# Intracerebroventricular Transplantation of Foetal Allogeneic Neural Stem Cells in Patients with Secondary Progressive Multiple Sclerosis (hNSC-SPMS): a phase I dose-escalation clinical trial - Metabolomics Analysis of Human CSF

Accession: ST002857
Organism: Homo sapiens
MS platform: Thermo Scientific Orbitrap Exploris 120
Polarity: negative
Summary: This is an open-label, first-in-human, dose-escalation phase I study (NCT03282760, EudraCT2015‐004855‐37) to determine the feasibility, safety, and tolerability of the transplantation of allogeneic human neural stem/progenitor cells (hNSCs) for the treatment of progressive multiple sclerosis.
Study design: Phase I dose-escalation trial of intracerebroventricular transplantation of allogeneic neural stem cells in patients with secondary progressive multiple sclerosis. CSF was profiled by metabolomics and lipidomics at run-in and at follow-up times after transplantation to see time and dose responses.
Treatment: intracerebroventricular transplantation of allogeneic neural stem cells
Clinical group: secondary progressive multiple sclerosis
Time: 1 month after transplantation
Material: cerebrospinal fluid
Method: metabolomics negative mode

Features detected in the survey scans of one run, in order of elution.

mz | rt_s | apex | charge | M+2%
617.4823 | 226 | 1.6e5 | 1 | -
75.0088 | 226 | 1.6e5 | - | -
447.0813 | 226 | 1.6e5 | - | -
778.5582 | 226 | 1.4e5 | - | -
898.5793 | 226 | 1.4e5 | - | -
241.2173 | 226 | 1.3e5 | - | -
848.2231 | 226 | 1.3e5 | - | -
306.1967 | 226 | 1.2e5 | - | -
121.0295 | 226 | 1.2e5 | - | -
803.1593 | 226 | 1.1e5 | - | -
237.0985 | 226 | 1.1e5 | - | -
132.9002 | 226 | 1.0e5 | - | -
819.5512 | 226 | 9.8e4 | - | -
843.6602 | 226 | 9.2e4 | - | -
171.0663 | 226 | 8.9e4 | - | -
241.0744 | 226 | 8.2e4 | - | -
131.0714 | 226 | 6.9e4 | - | -
521.1372 | 226 | 1.4e6 | 1 | 18
842.5917 | 226 | 9.5e5 | 1 | -
804.5767 | 226 | 8.0e5 | 1 | 22
445.0847 | 226 | 6.9e5 | - | -
792.5759 | 226 | 3.7e5 | 1 | -
669.1748 | 226 | 3.4e5 | 1 | 43
617.2312 | 226 | 2.4e5 | - | -
854.5915 | 226 | 2.0e5 | 1 | -
134.0472 | 226 | 1.9e5 | - | -
371.0658 | 226 | 1.7e5 | - | -
683.1725 | 226 | 1.7e5 | 1 | -
742.5394 | 226 | 1.5e5 | - | -
878.5911 | 226 | 1.1e5 | - | -
352.2016 | 226 | 8.2e4 | - | -
789.1447 | 226 | 6.6e4 | - | -
371.1203 | 226 | 6.5e4 | - | -
351.2028 | 227 | 1.2e6 | - | -
655.1592 | 227 | 6.8e5 | 1 | 37
173.0819 | 227 | 2.3e5 | - | -
892.6074 | 227 | 1.6e5 | 1 | -
869.6753 | 227 | 1.4e5 | - | -
223.7983 | 227 | 1.2e5 | - | -
799.5608 | 227 | 1.0e5 | - | -
715.1261 | 227 | 8.6e4 | - | -
167.8367 | 227 | 7.5e4 | - | -
653.1435 | 227 | 6.4e4 | - | -
187.0976 | 227 | 2.4e5 | - | -
221.8005 | 227 | 1.4e5 | - | -
871.6902 | 227 | 9.0e4 | - | -
225.7958 | 227 | 8.3e4 | - | -
277.0514 | 227 | 1.0e5 | - | -
535.1351 | 227 | 8.7e4 | - | -
234.9758 | 228 | 4.8e5 | - | -
419.3197 | 228 | 1.0e5 | - | -
171.0275 | 228 | 9.1e4 | - | -
884.5635 | 228 | 8.4e4 | - | -
744.1938 | 228 | 6.2e4 | - | -
201.0255 | 228 | 9.6e5 | 1 | 19
217.0030 | 228 | 4.9e5 | - | -
187.0099 | 228 | 3.4e5 | - | -
156.9909 | 228 | 2.9e5 | - | -
145.0506 | 228 | 2.6e5 | - | -
235.9736 | 228 | 2.1e5 | - | -
236.9713 | 228 | 1.8e5 | - | -
202.9874 | 228 | 1.6e5 | - | -
119.0350 | 228 | 1.5e5 | - | -
143.0714 | 228 | 1.4e5 | - | -
144.9235 | 228 | 1.2e5 | - | -
209.0043 | 228 | 8.2e4 | - | -
157.0119 | 228 | 6.3e4 | - | -
171.1027 | 228 | 3.3e5 | 1 | -
195.9059 | 228 | 3.2e5 | - | -
149.0608 | 228 | 2.5e5 | - | -
100.9336 | 228 | 2.3e5 | - | -
272.8833 | 228 | 1.6e5 | - | -
173.1183 | 228 | 8.6e4 | - | -
142.9752 | 228 | 7.9e4 | - | -
315.1813 | 228 | 6.9e4 | - | -
185.1183 | 228 | 1.6e5 | - | -
242.1761 | 228 | 1.3e5 | - | -
162.9312 | 228 | 1.2e5 | - | -
343.2126 | 228 | 7.7e4 | - | -
118.9242 | 229 | 9.2e5 | - | -
161.0456 | 229 | 5.0e5 | - | -
103.0037 | 229 | 4.6e5 | - | -
122.9695 | 229 | 4.4e5 | - | -
201.8928 | 229 | 3.0e5 | - | -
360.8388 | 229 | 2.7e5 | - | -
418.8101 | 229 | 2.3e5 | - | -
161.9136 | 229 | 1.8e5 | - | -
280.8658 | 229 | 1.3e5 | - | -
100.9676 | 229 | 1.0e5 | - | -
320.8805 | 229 | 9.3e4 | - | -
391.2970 | 229 | 8.3e4 | - | -
174.9538 | 229 | 7.9e4 | - | -
199.1340 | 229 | 7.4e4 | - | -
297.1531 | 229 | 6.2e4 | - | -
96.9601 | 229 | 1.3e6 | - | -
98.9720 | 229 | 1.0e6 | - | -
278.8703 | 229 | 5.2e5 | - | -
180.9405 | 229 | 2.7e5 | - | -
96.9763 | 229 | 2.2e5 | - | -
176.9492 | 229 | 1.9e5 | - | -
416.8143 | 229 | 1.7e5 | - | -
311.1687 | 229 | 1.6e5 | - | -
156.9974 | 229 | 1.6e5 | - | -
213.1496 | 229 | 1.6e5 | - | -
358.8434 | 229 | 1.5e5 | - | -
122.0724 | 229 | 1.3e5 | - | -
240.9083 | 229 | 1.2e5 | - | -
196.8853 | 229 | 1.1e5 | - | -
516.9560 | 229 | 1.1e5 | - | -
436.8207 | 229 | 1.0e5 | - | -
279.8701 | 229 | 1.0e5 | - | -
297.2436 | 229 | 1.0e5 | - | -
173.0091 | 229 | 8.3e4 | - | -
238.8916 | 229 | 7.6e4 | - | -
518.9530 | 229 | 6.6e4 | - | -
292.8995 | 229 | 6.5e4 | - | -
239.9119 | 229 | 6.4e4 | - | -
234.8198 | 229 | 6.4e4 | - | -
277.8744 | 229 | 4.7e5 | - | -
178.9449 | 229 | 3.5e5 | - | -
238.9120 | 229 | 2.4e5 | - | -
236.9160 | 229 | 1.8e5 | - | -
199.8972 | 229 | 1.7e5 | - | -
274.8794 | 229 | 1.3e5 | - | -
158.9931 | 229 | 1.0e5 | - | -
290.9032 | 229 | 9.4e4 | - | -
572.1039 | 229 | 8.9e4 | - | -
143.1078 | 229 | 8.9e4 | - | -
133.0143 | 229 | 8.6e4 | - | -
258.9179 | 229 | 7.9e4 | - | -
573.1030 | 229 | 7.8e4 | - | -
325.1845 | 229 | 7.6e4 | - | -
256.9223 | 229 | 6.7e4 | - | -
198.8972 | 229 | 1.2e6 | - | -
257.1758 | 229 | 5.1e5 | - | -
157.1234 | 229 | 3.8e5 | - | -
88.9881 | 229 | 2.5e5 | - | -
354.8519 | 229 | 2.1e5 | 1 | 106
161.8941 | 229 | 1.7e5 | - | -
575.1036 | 229 | 1.2e5 | 1 | 37
316.8901 | 229 | 9.7e4 | - | -
569.1053 | 229 | 7.6e4 | - | -
135.8948 | 230 | 6.4e5 | 1 | -
132.9002 | 230 | 3.1e5 | - | -
338.7953 | 230 | 2.9e5 | - | -
156.8949 | 230 | 2.8e5 | - | -
334.7975 | 230 | 2.5e5 | 1 | 57
164.8955 | 230 | 1.9e5 | - | -
158.8931 | 230 | 1.8e5 | - | -
239.8714 | 230 | 1.6e5 | - | -
339.7963 | 230 | 1.6e5 | - | -
346.0557 | 230 | 1.0e5 | - | -
204.9040 | 230 | 9.9e4 | - | -
143.9156 | 230 | 6.5e4 | - | -
201.9060 | 230 | 6.3e4 | - | -
162.8935 | 230 | 4.5e5 | - | -
240.8708 | 230 | 4.0e5 | - | -
340.7960 | 230 | 3.8e5 | 1 | 38
171.1391 | 230 | 3.8e5 | - | -
337.7965 | 230 | 2.5e5 | - | -
242.8727 | 230 | 1.5e5 | - | -
132.9294 | 230 | 1.4e5 | - | -
352.8562 | 230 | 8.8e4 | - | -
846.5861 | 230 | 8.8e4 | - | -
159.8939 | 230 | 2.9e5 | - | -
160.8927 | 230 | 2.9e5 | - | -
238.8701 | 230 | 2.7e5 | - | -
237.8712 | 230 | 2.4e5 | - | -
234.8722 | 230 | 2.1e5 | - | -
236.8705 | 230 | 1.3e5 | - | -
212.8347 | 230 | 6.5e4 | - | -
114.9363 | 231 | 4.8e5 | - | -
137.8919 | 231 | 2.0e5 | - | -
271.2278 | 231 | 9.5e4 | - | -
269.2122 | 231 | 2.0e5 | - | -
116.9343 | 231 | 1.8e5 | - | -
818.5553 | 231 | 1.6e5 | 1 | -
147.9465 | 231 | 1.5e5 | - | -
185.1547 | 231 | 1.2e5 | - | -
149.9447 | 231 | 6.8e4 | - | -
195.9058 | 232 | 8.0e5 | 1 | -
339.0028 | 232 | 1.4e5 | 1 | -
199.1704 | 232 | 2.2e5 | - | -
426.0222 | 232 | 6.2e4 | - | -
130.9312 | 233 | 2.8e5 | - | -
78.9591 | 233 | 8.0e4 | - | -
383.1895 | 233 | 5.2e5 | 1 | -
329.2698 | 233 | 2.6e5 | 1 | -
246.9812 | 233 | 9.8e4 | - | -
225.1860 | 234 | 1.3e5 | - | -
379.2521 | 234 | 9.5e4 | - | -
118.9269 | 234 | 3.2e5 | - | -
192.9114 | 234 | 2.6e5 | - | -
213.1860 | 234 | 1.0e5 | - | -
632.1728 | 234 | 6.9e4 | - | -
365.2673 | 234 | 6.8e4 | - | -
176.8953 | 234 | 8.8e4 | - | -
302.9166 | 234 | 6.3e4 | - | -
272.8832 | 234 | 4.3e5 | - | -
273.8831 | 234 | 1.0e5 | - | -
196.9044 | 234 | 6.7e4 | - | -
103.0401 | 235 | 2.8e5 | - | -
227.2017 | 235 | 2.3e5 | - | -
236.8874 | 235 | 6.7e4 | - | -
132.9235 | 236 | 7.1e4 | - | -
96.9697 | 236 | 3.5e5 | - | -
174.8872 | 238 | 9.0e4 | - | -
257.8464 | 238 | 1.2e5 | - | -
221.1215 | 239 | 4.2e5 | - | -
149.0096 | 239 | 1.8e5 | - | -
264.9520 | 239 | 1.3e5 | - | -
278.8282 | 239 | 6.5e4 | - | -
296.8293 | 239 | 7.4e4 | - | -
191.0197 | 240 | 4.9e5 | 1 | -
218.8519 | 240 | 1.1e5 | - | -
292.8367 | 240 | 1.4e5 | - | -
118.9269 | 240 | 2.4e5 | - | -
106.0411 | 240 | 1.3e5 | - | -
217.8539 | 241 | 4.3e5 | 1 | 4
294.8311 | 241 | 1.1e6 | 1 | -
316.7791 | 241 | 1.6e5 | - | -
161.1004 | 241 | 1.2e5 | - | -
196.8949 | 241 | 1.0e5 | - | -
135.8948 | 241 | 2.2e5 | - | -
118.9269 | 241 | 2.5e5 | - | -
214.8593 | 241 | 1.9e5 | - | -
93.0206 | 241 | 1.1e5 | - | -
236.8779 | 242 | 7.8e4 | - | -
272.8202 | 243 | 9.5e4 | - | -
256.8463 | 243 | 5.0e5 | - | -
118.9269 | 245 | 1.8e5 | - | -
118.9269 | 247 | 1.9e5 | - | -
220.9136 | 247 | 1.4e5 | - | -
120.0316 | 249 | 1.9e5 | - | -
93.0207 | 249 | 1.1e5 | - | -
178.9030 | 250 | 9.0e4 | - | -
246.9812 | 250 | 1.8e5 | - | -
100.9857 | 250 | 1.3e5 | - | -
84.9907 | 250 | 1.3e5 | - | -
310.9350 | 250 | 8.6e4 | - | -
232.9656 | 250 | 8.1e4 | - | -
204.9706 | 251 | 2.2e5 | - | -
286.9737 | 251 | 1.2e5 | - | -
270.9424 | 251 | 1.1e5 | - | -
352.9454 | 251 | 8.6e4 | - | -
392.9380 | 251 | 7.5e4 | - | -
176.9837 | 251 | 7.1e4 | - | -
99.0064 | 251 | 4.9e5 | - | -
181.0095 | 251 | 1.8e5 | - | -
156.9909 | 251 | 8.6e4 | - | -
162.9601 | 251 | 7.7e4 | - | -
368.9767 | 251 | 6.4e4 | - | -
112.9857 | 251 | 1.5e5 | - | -
96.9697 | 256 | 1.8e5 | - | -
106.0411 | 256 | 1.3e5 | - | -
120.0316 | 257 | 1.7e5 | - | -
93.0207 | 260 | 1.0e5 | - | -
120.0316 | 262 | 1.7e5 | - | -
93.0207 | 262 | 1.0e5 | - | -
120.0316 | 264 | 1.7e5 | - | -
93.0207 | 266 | 1.1e5 | - | -
124.0404 | 266 | 7.8e4 | - | -
96.9697 | 268 | 1.6e5 | - | -
93.0207 | 268 | 9.5e4 | - | -
162.8935 | 269 | 1.9e5 | - | -
93.0207 | 270 | 1.0e5 | - | -
93.0207 | 273 | 1.0e5 | - | -
93.0207 | 274 | 9.5e4 | - | -
93.0207 | 277 | 1.0e5 | - | -
93.0207 | 284 | 9.7e4 | - | -
93.0207 | 289 | 1.0e5 | - | -
93.0207 | 291 | 1.1e5 | - | -
98.0248 | 294 | 1.7e5 | - | -
93.0207 | 294 | 1.0e5 | - | -
93.0207 | 296 | 9.3e4 | - | -
